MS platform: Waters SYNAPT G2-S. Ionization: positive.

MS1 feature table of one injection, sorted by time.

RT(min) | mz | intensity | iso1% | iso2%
1.25 | 117.930 | 4.3e2 | - | -
1.25 | 208.934 | 3.3e2 | - | -
1.25 | 219.123 | 3.2e2 | - | -
1.25 | 157.954 | 2.2e2 | - | -
1.25 | 200.994 | 2.1e2 | - | -
1.25 | 124.952 | 1.7e2 | - | -
1.25 | 139.080 | 1.6e2 | - | -
1.25 | 78.981 | 9.2e1 | - | -
1.26 | 136.056 | 2.9e2 | - | -
1.26 | 108.957 | 2.0e2 | - | -
1.26 | 192.930 | 2.0e2 | - | -
1.26 | 365.089 | 1.8e2 | - | -
1.26 | 181.977 | 1.8e2 | - | -
1.26 | 125.981 | 1.7e2 | - | -
1.26 | 309.922 | 1.7e2 | - | -
1.26 | 110.971 | 8.7e1 | - | -
1.26 | 177.949 | 7.3e1 | - | -
1.30 | 236.929 | 3.6e2 | - | -
1.30 | 142.956 | 2.9e2 | - | -
1.30 | 194.109 | 2.3e2 | - | -
1.30 | 305.947 | 2.2e2 | - | -
1.30 | 301.061 | 1.6e2 | - | -
1.30 | 71.926 | 1.5e2 | - | -
1.30 | 245.883 | 1.1e2 | - | -
1.30 | 280.857 | 7.5e1 | - | -
1.32 | 167.910 | 3.6e2 | - | -
1.32 | 201.879 | 1.8e2 | - | -
1.33 | 218.918 | 3.7e2 | - | -
1.33 | 137.958 | 3.3e2 | - | -
1.33 | 223.898 | 2.6e2 | - | -
1.33 | 219.925 | 1.8e2 | - | -
1.33 | 101.960 | 1.6e2 | - | -
1.33 | 219.047 | 1.2e2 | - | -
1.33 | 177.120 | 1.0e2 | - | -
1.34 | 104.005 | 5.0e2 | - | -
1.34 | 268.896 | 4.8e2 | - | -
1.34 | 213.880 | 2.5e2 | - | -
1.34 | 98.967 | 2.5e2 | - | -
1.34 | 151.916 | 2.4e2 | - | -
1.34 | 201.857 | 8.7e1 | - | -
1.34 | 192.150 | 8.4e1 | - | -
1.34 | 114.944 | 7.8e1 | - | -
1.36 | 95.969 | 3.0e2 | - | -
1.36 | 139.957 | 2.0e2 | - | -
1.36 | 140.061 | 1.6e2 | - | -
1.36 | 135.986 | 1.3e2 | - | -
1.36 | 128.964 | 1.0e2 | - | -
1.36 | 105.029 | 7.4e1 | - | -
1.38 | 156.035 | 3.2e2 | - | -
1.38 | 187.916 | 3.0e2 | - | -
1.38 | 93.041 | 2.1e2 | - | -
1.38 | 152.897 | 1.4e2 | - | -
1.38 | 185.882 | 6.6e1 | - | -
1.39 | 432.202 | 1.6e2 | - | -
1.39 | 170.090 | 7.9e1 | - | -
1.41 | 217.849 | 2.4e2 | - | -
1.41 | 95.057 | 2.1e2 | - | -
1.41 | 94.962 | 2.0e2 | - | -
1.41 | 161.088 | 1.6e2 | - | -
1.41 | 207.977 | 1.4e2 | - | -
1.41 | 202.885 | 1.2e2 | - | -
1.42 | 134.936 | 2.2e2 | - | -
1.42 | 168.947 | 1.3e2 | - | -
1.44 | 102.009 | 4.1e2 | - | -
1.44 | 138.965 | 3.3e2 | - | -
1.44 | 236.926 | 2.1e2 | - | -
1.44 | 171.144 | 1.5e2 | - | -
1.44 | 181.980 | 1.4e2 | - | -
1.44 | 70.939 | 6.7e1 | - | -
1.45 | 280.085 | 5.0e2 | - | -
1.45 | 141.977 | 2.9e2 | - | -
1.45 | 120.006 | 1.6e2 | - | -
1.45 | 145.924 | 1.6e2 | - | -
1.45 | 173.071 | 1.3e2 | - | -
1.45 | 263.856 | 1.0e2 | - | -
1.45 | 173.864 | 9.9e1 | - | -
1.47 | 178.903 | 1.4e2 | - | -
1.47 | 413.249 | 1.4e2 | - | -
1.47 | 186.891 | 1.1e2 | - | -
1.50 | 100.928 | 4.0e2 | - | -
1.50 | 194.110 | 2.4e2 | - | -
1.50 | 116.970 | 2.2e2 | - | -
1.50 | 141.929 | 1.2e2 | - | -
1.50 | 185.917 | 8.6e1 | - | -
1.52 | 111.963 | 3.5e2 | - | -
1.52 | 200.992 | 1.3e2 | - | -
1.52 | 181.977 | 1.1e2 | - | -
1.53 | 258.875 | 3.7e2 | - | -
1.53 | 161.005 | 2.9e2 | - | -
1.53 | 149.900 | 1.5e2 | - | -
1.53 | 90.973 | 1.2e2 | - | -
1.53 | 138.946 | 9.9e1 | - | -
1.55 | 295.823 | 1.9e2 | - | -
1.55 | 428.018 | 1.4e2 | - | -
1.55 | 136.070 | 1.2e2 | - | -
1.55 | 92.962 | 9.4e1 | - | -
1.55 | 255.869 | 8.6e1 | - | -
1.56 | 171.141 | 2.9e2 | - | -
1.56 | 176.978 | 2.6e2 | - | -
1.56 | 274.868 | 9.5e1 | - | -
1.56 | 392.797 | 6.0e1 | - | -
1.58 | 182.954 | 3.5e2 | - | -
1.58 | 223.897 | 2.4e2 | - | -
1.58 | 217.851 | 1.4e2 | - | -
1.58 | 236.825 | 8.3e1 | - | -
1.59 | 230.882 | 2.3e2 | - | -
1.59 | 262.846 | 1.8e2 | - | -
1.59 | 279.855 | 1.2e2 | - | -
1.59 | 230.856 | 8.0e1 | - | -
1.61 | 100.952 | 3.5e2 | - | -
1.61 | 136.916 | 1.7e2 | - | -
1.61 | 177.950 | 1.3e2 | - | -
1.61 | 260.925 | 8.6e1 | - | -
1.62 | 136.925 | 5.0e2 | - | -
1.62 | 117.930 | 4.3e2 | - | -
1.62 | 197.122 | 1.4e2 | - | -
1.62 | 197.901 | 8.7e1 | - | -
1.63 | 246.851 | 4.9e2 | - | -
1.63 | 143.954 | 1.3e2 | - | -
1.63 | 181.980 | 1.3e2 | - | -
1.63 | 177.118 | 1.0e2 | - | -
1.63 | 307.842 | 8.7e1 | - | -
1.64 | 218.917 | 3.0e2 | - | -
1.64 | 98.981 | 1.4e2 | - | -
1.64 | 122.055 | 1.3e2 | - | -
1.64 | 191.908 | 9.9e1 | - | -
1.64 | 70.939 | 8.8e1 | - | -
1.66 | 101.960 | 1.8e2 | - | -
1.66 | 121.967 | 1.7e2 | - | -
1.66 | 214.909 | 1.7e2 | - | -
1.66 | 165.902 | 1.5e2 | - | -
1.66 | 71.926 | 1.3e2 | - | -
1.66 | 186.891 | 9.0e1 | - | -
1.66 | 168.911 | 7.3e1 | - | -
1.67 | 184.877 | 2.3e2 | - | -
1.67 | 429.220 | 1.1e2 | - | -
1.67 | 219.045 | 9.6e1 | - | -
1.67 | 260.879 | 9.3e1 | - | -
1.67 | 323.820 | 7.7e1 | - | -
1.71 | 308.078 | 3.9e2 | - | -
1.71 | 138.958 | 2.5e2 | - | -
1.71 | 140.954 | 1.9e2 | - | -
1.71 | 143.952 | 1.6e2 | - | -
1.71 | 133.920 | 1.5e2 | - | -
1.71 | 247.881 | 1.4e2 | - | -
1.71 | 309.923 | 8.7e1 | - | -
1.73 | 93.041 | 1.5e2 | - | -
1.73 | 184.918 | 7.4e1 | - | -
1.74 | 241.873 | 4.4e2 | - | -
1.74 | 102.009 | 3.5e2 | - | -
1.75 | 153.034 | 2.0e2 | - | -
1.75 | 136.056 | 1.7e2 | - | -
1.75 | 220.018 | 1.5e2 | - | -
1.77 | 137.959 | 3.5e2 | - | -
1.77 | 179.982 | 2.0e2 | - | -
1.77 | 137.055 | 1.8e2 | - | -
1.77 | 209.972 | 1.8e2 | - | -
1.77 | 301.060 | 1.8e2 | - | -
1.77 | 140.063 | 1.4e2 | - | -
1.77 | 185.915 | 1.3e2 | - | -
1.78 | 137.072 | 4.6e2 | - | -
1.78 | 236.928 | 2.4e2 | - | -
1.78 | 303.873 | 1.6e2 | - | -
1.78 | 201.970 | 1.1e2 | - | -
1.78 | 197.118 | 1.0e2 | - | -
1.80 | 95.045 | 4.6e2 | - | -
1.80 | 167.911 | 3.7e2 | - | -
1.80 | 307.571 | 3.5e2 | - | -
1.80 | 413.247 | 1.7e2 | - | -
1.82 | 184.877 | 2.8e2 | - | -
1.82 | 214.907 | 1.5e2 | - | -
1.82 | 275.554 | 1.4e2 | - | -
1.82 | 165.978 | 1.0e2 | - | -
1.83 | 140.061 | 2.5e2 | - | -
1.83 | 131.076 | 1.8e2 | - | -
1.83 | 161.088 | 1.5e2 | - | -
1.84 | 150.907 | 2.4e2 | - | -
1.84 | 158.967 | 1.5e2 | - | -
1.85 | 218.858 | 1.9e2 | - | -
1.85 | 201.877 | 1.6e2 | - | -
1.85 | 118.081 | 1.2e2 | - | -
1.85 | 169.897 | 1.2e2 | - | -
1.87 | 307.069 | 4.7e2 | - | -
1.87 | 138.966 | 2.4e2 | - | -
1.87 | 268.897 | 2.3e2 | - | -
1.87 | 219.925 | 2.2e2 | - | -
1.87 | 308.071 | 1.9e2 | - | -
1.87 | 166.951 | 1.6e2 | - | -
1.88 | 280.083 | 5.3e2 | - | -
1.88 | 230.879 | 4.1e2 | - | -
1.88 | 155.967 | 2.1e2 | - | -
1.88 | 77.035 | 1.7e2 | - | -
1.88 | 125.981 | 1.6e2 | - | -
1.88 | 355.055 | 1.5e2 | - | -
1.88 | 183.959 | 1.4e2 | - | -
1.92 | 175.911 | 2.4e2 | - | -
1.92 | 116.970 | 1.7e2 | - | -
1.92 | 122.055 | 1.5e2 | - | -
1.92 | 118.060 | 1.4e2 | - | -
1.92 | 613.128 | 1.2e2 | - | -
1.92 | 96.968 | 1.0e2 | - | -
1.93 | 142.956 | 2.4e2 | - | -
1.93 | 167.990 | 1.9e2 | - | -
1.93 | 120.046 | 1.6e2 | - | -
1.93 | 308.076 | 1.3e2 | - | -
1.93 | 187.916 | 1.3e2 | - | -
1.93 | 124.043 | 1.2e2 | - | -
1.95 | 84.041 | 4.4e2 | - | -
1.95 | 275.556 | 3.0e2 | - | -
1.95 | 484.091 | 2.0e2 | - | -
1.95 | 193.907 | 1.3e2 | - | -
1.95 | 109.061 | 1.2e2 | - | -
1.97 | 229.965 | 4.1e2 | - | -
1.97 | 121.059 | 1.5e2 | - | -
1.97 | 207.976 | 1.2e2 | - | -
1.97 | 176.924 | 1.2e2 | - | -
1.97 | 154.961 | 1.1e2 | - | -
1.99 | 218.918 | 4.0e2 | - | -
1.99 | 201.972 | 3.6e2 | - | -
1.99 | 137.074 | 3.0e2 | - | -
1.99 | 136.915 | 2.4e2 | - | -
1.99 | 114.966 | 1.5e2 | - | -
1.99 | 118.082 | 1.4e2 | - | -
1.99 | 192.929 | 1.2e2 | - | -
1.99 | 92.963 | 1.1e2 | - | -
2.00 | 355.059 | 2.0e2 | - | -
2.00 | 200.135 | 1.2e2 | - | -
2.00 | 317.034 | 1.1e2 | - | -
2.00 | 429.221 | 1.1e2 | - | -
2.02 | 137.958 | 4.2e2 | - | -
2.02 | 191.926 | 2.6e2 | - | -
2.02 | 184.915 | 1.4e2 | - | -
2.02 | 86.093 | 1.2e2 | - | -
2.03 | 138.984 | 1.2e2 | - | -
2.03 | 268.902 | 1.1e2 | - | -
2.03 | 221.883 | 1.1e2 | - | -
2.03 | 159.962 | 9.8e1 | - | -
2.03 | 131.077 | 9.5e1 | - | -
2.03 | 78.981 | 9.4e1 | - | -
2.03 | 199.170 | 8.9e1 | - | -
2.05 | 223.895 | 3.1e2 | - | -
2.05 | 167.910 | 3.0e2 | - | -
2.05 | 98.966 | 2.2e2 | - | -
2.05 | 120.005 | 1.7e2 | - | -
2.05 | 191.909 | 1.6e2 | - | -
2.05 | 107.046 | 7.8e1 | - | -
2.05 | 139.957 | 1.9e2 | - | -
2.06 | 143.953 | 2.5e2 | - | -
2.06 | 142.953 | 2.2e2 | - | -
2.06 | 210.925 | 1.1e2 | - | -
2.08 | 181.978 | 2.2e2 | - | -
2.08 | 160.957 | 8.1e1 | - | -
2.08 | 392.795 | 7.9e1 | - | -
2.09 | 145.924 | 2.1e2 | - | -
2.09 | 178.902 | 1.6e2 | - | -
2.09 | 165.904 | 1.5e2 | - | -
2.09 | 288.190 | 8.2e1 | - | -
2.13 | 246.850 | 3.4e2 | - | -
2.13 | 115.959 | 2.4e2 | - | -
2.13 | 112.963 | 1.6e2 | - | -
2.13 | 194.927 | 1.5e2 | - | -
2.13 | 202.886 | 1.2e2 | - | -
2.14 | 268.897 | 2.5e2 | - | -
2.14 | 114.979 | 2.5e2 | - | -
2.14 | 236.926 | 2.4e2 | - | -
2.14 | 319.941 | 2.3e2 | - | -
2.14 | 130.002 | 2.0e2 | - | -
2.14 | 138.945 | 1.6e2 | - | -
2.14 | 413.249 | 1.5e2 | - | -
2.14 | 169.899 | 1.3e2 | - | -
2.14 | 154.961 | 1.1e2 | - | -
2.14 | 168.946 | 9.2e1 | - | -
2.16 | 108.957 | 2.4e2 | - | -
2.16 | 218.857 | 1.4e2 | - | -
2.16 | 201.877 | 1.4e2 | - | -
2.16 | 140.061 | 1.3e2 | - | -
2.16 | 112.046 | 9.2e1 | - | -
2.17 | 217.849 | 2.4e2 | - | -
2.17 | 187.119 | 1.4e2 | - | -
2.19 | 100.928 | 3.4e2 | - | -
2.19 | 209.971 | 2.3e2 | - | -
2.19 | 201.880 | 1.7e2 | - | -
2.19 | 158.966 | 1.7e2 | - | -
2.19 | 141.928 | 1.4e2 | - | -
2.20 | 207.973 | 1.3e2 | - | -
2.20 | 307.846 | 1.2e2 | - | -
2.20 | 243.868 | 1.1e2 | - | -
2.22 | 111.963 | 3.1e2 | - | -
2.22 | 138.961 | 2.6e2 | - | -
2.22 | 136.917 | 1.8e2 | - | -
2.22 | 149.900 | 1.4e2 | - | -
2.22 | 133.922 | 1.2e2 | - | -
2.22 | 170.089 | 1.0e2 | - | -
2.23 | 99.965 | 2.9e2 | - | -
2.23 | 150.908 | 2.1e2 | - | -
2.23 | 131.964 | 1.6e2 | - | -
2.23 | 155.967 | 1.4e2 | - | -
2.23 | 228.881 | 1.2e2 | - | -
2.25 | 139.981 | 4.9e2 | - | -
2.25 | 218.920 | 4.1e2 | - | -
2.25 | 120.006 | 1.9e2 | - | -
2.25 | 136.915 | 1.3e2 | - | -
2.25 | 152.897 | 1.1e2 | - | -
2.25 | 131.998 | 1.1e2 | - | -
2.26 | 86.093 | 2.5e2 | - | -
2.26 | 123.086 | 2.2e2 | - | -
2.26 | 347.803 | 1.5e2 | - | -
2.26 | 161.089 | 1.4e2 | - | -
2.26 | 429.220 | 1.2e2 | - | -
2.26 | 84.934 | 9.5e1 | - | -
2.27 | 124.951 | 2.0e2 | - | -
2.27 | 262.847 | 1.9e2 | - | -
2.27 | 136.927 | 1.8e2 | - | -
2.27 | 272.867 | 1.5e2 | - | -
2.27 | 275.872 | 1.3e2 | - | -
2.27 | 121.966 | 1.3e2 | - | -
2.27 | 138.985 | 8.5e1 | - | -
2.28 | 136.055 | 2.6e2 | - | -
2.28 | 273.879 | 1.2e2 | - | -
2.28 | 74.935 | 6.6e1 | - | -
2.30 | 117.930 | 3.5e2 | - | -
2.30 | 184.876 | 2.3e2 | - | -
2.30 | 157.996 | 1.5e2 | - | -
2.30 | 193.900 | 1.4e2 | - | -
2.30 | 191.133 | 1.2e2 | - | -
2.30 | 195.922 | 1.0e2 | - | -
2.30 | 177.940 | 9.2e1 | - | -
2.30 | 191.922 | 7.1e1 | - | -
2.34 | 158.954 | 4.3e2 | - | -
2.34 | 111.964 | 3.6e2 | - | -
2.34 | 194.944 | 1.2e2 | - | -
2.34 | 126.967 | 5.9e1 | - | -
2.35 | 131.924 | 2.9e2 | - | -
2.35 | 125.982 | 2.1e2 | - | -
2.35 | 207.978 | 1.2e2 | - | -
2.35 | 196.903 | 1.2e2 | - | -
2.36 | 136.925 | 4.2e2 | - | -
2.36 | 171.141 | 2.9e2 | - | -
2.36 | 197.119 | 1.6e2 | - | -
2.38 | 230.883 | 2.7e2 | - | -
2.38 | 137.961 | 1.9e2 | - | -
2.38 | 98.980 | 1.6e2 | - | -
2.38 | 177.117 | 1.4e2 | - | -
2.38 | 185.918 | 1.2e2 | - | -
2.39 | 115.960 | 2.1e2 | - | -
2.39 | 276.134 | 9.2e1 | - | -
2.39 | 197.882 | 7.7e1 | - | -
2.39 | 102.950 | 7.5e1 | - | -
2.41 | 104.004 | 3.8e2 | - | -
2.41 | 230.876 | 2.1e2 | - | -
2.41 | 112.962 | 1.9e2 | - | -
2.41 | 114.979 | 1.5e2 | - | -
2.42 | 301.060 | 2.1e2 | - | -
2.42 | 219.926 | 1.8e2 | - | -
2.42 | 275.876 | 1.7e2 | - | -
2.42 | 185.915 | 9.6e1 | - | -
2.44 | 246.852 | 3.8e2 | - | -
2.44 | 183.105 | 2.9e2 | - | -
2.44 | 217.095 | 1.2e2 | - | -
2.44 | 121.967 | 1.0e2 | - | -
2.44 | 140.984 | 8.5e1 | - | -
2.45 | 223.898 | 2.8e2 | - | -
2.45 | 140.954 | 1.9e2 | - | -
2.45 | 209.973 | 1.6e2 | - | -
2.45 | 155.968 | 9.9e1 | - | -
2.47 | 258.874 | 3.6e2 | - | -
2.47 | 113.935 | 1.5e2 | - | -
2.48 | 218.920 | 3.2e2 | - | -
2.48 | 138.984 | 1.0e2 | - | -
2.50 | 138.946 | 1.4e2 | - | -
2.50 | 90.900 | 9.8e1 | - | -
2.50 | 191.135 | 8.9e1 | - | -
2.51 | 236.927 | 1.9e2 | - | -
2.51 | 428.014 | 1.7e2 | - | -
2.51 | 201.854 | 9.0e1 | - | -
2.54 | 138.963 | 3.1e2 | - | -
2.54 | 246.848 | 2.7e2 | - | -
2.54 | 142.955 | 2.4e2 | - | -
2.54 | 101.960 | 2.4e2 | - | -
2.54 | 219.045 | 1.8e2 | - | -
2.54 | 114.967 | 1.8e2 | - | -
2.54 | 125.981 | 1.7e2 | - | -
2.56 | 111.964 | 4.2e2 | - | -
2.56 | 176.977 | 2.9e2 | - | -
2.57 | 194.109 | 3.3e2 | - | -
2.57 | 268.898 | 3.1e2 | - | -
2.57 | 100.953 | 2.6e2 | - | -
2.57 | 134.936 | 2.5e2 | - | -
2.57 | 99.965 | 2.4e2 | - | -
2.57 | 70.938 | 9.8e1 | - | -
2.59 | 173.071 | 3.1e2 | - | -
2.59 | 159.962 | 8.9e1 | - | -
2.59 | 90.973 | 7.5e1 | - | -
2.60 | 301.058 | 1.5e2 | - | -
2.60 | 97.956 | 7.3e1 | - | -
2.61 | 88.978 | 1.3e2 | - | -
2.61 | 217.094 | 1.2e2 | - | -
2.61 | 133.922 | 1.0e2 | - | -
2.62 | 116.971 | 2.4e2 | - | -
2.64 | 108.958 | 1.9e2 | - | -
